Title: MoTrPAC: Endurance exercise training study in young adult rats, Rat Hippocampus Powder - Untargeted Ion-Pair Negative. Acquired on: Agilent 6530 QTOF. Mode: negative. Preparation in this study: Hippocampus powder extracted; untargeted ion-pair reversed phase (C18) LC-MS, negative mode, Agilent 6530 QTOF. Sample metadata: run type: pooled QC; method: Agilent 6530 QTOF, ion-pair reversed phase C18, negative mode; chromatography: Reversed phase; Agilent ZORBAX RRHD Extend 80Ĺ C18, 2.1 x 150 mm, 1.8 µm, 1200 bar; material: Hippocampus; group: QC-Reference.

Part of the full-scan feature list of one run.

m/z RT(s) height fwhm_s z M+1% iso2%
679.094 636 1.1e3 7 - - -
410.145 637 2.7e3 4 - - -
401.899 637 1.5e3 23 - - -
1024.954 637 1.3e3 8 - - -
429.152 637 1.1e3 6 - - -
601.008 638 2.4e3 6 - - -
741.810 638 2.3e3 12 - - -
622.990 638 1.9e3 7 - - -
877.924 638 1.4e3 7 - - -
602.080 638 1.2e3 4 - - -
347.150 639 1.5e3 5 - - -
316.921 639 1.4e3 23 - - -
792.946 639 1.4e3 7 - - -
750.119 639 1.4e3 8 - - -
685.985 639 1.2e3 5 - - -
962.901 639 1.1e3 7 - - -
571.854 640 2.3e3 12 - - -
707.968 640 2.0e3 6 - - -
826.786 640 1.8e3 8 - - -
1047.879 640 1.4e3 5 - - -
656.832 641 2.0e3 14 - - -
1081.717 641 1.5e3 8 - - -
686.141 641 1.3e3 7 - - -
806.133 644 3.9e3 5 1 35 8
991.210 644 2.2e3 7 1 40 -
1013.192 644 1.7e3 6 1 27 -
869.126 644 1.1e3 7 - - -
828.114 645 1.1e3 9 1 47 -
505.989 650 2.0e3 12 - - -
417.119 651 1.7e3 8 1 37 -
480.118 653 1.0e3 8 - - -
766.066 654 2.8e3 6 1 28 -
497.075 656 1.1e3 6 - - -
326.193 660 1.8e3 4 - - -
255.232 663 1.1e3 6 - - -
412.965 664 1.1e3 4 - - -
387.026 668 1.5e3 14 - - -
194.989 672 4.9e3 9 - - -
84.991 672 4.1e3 10 - - -
116.928 672 3.3e3 11 - - -
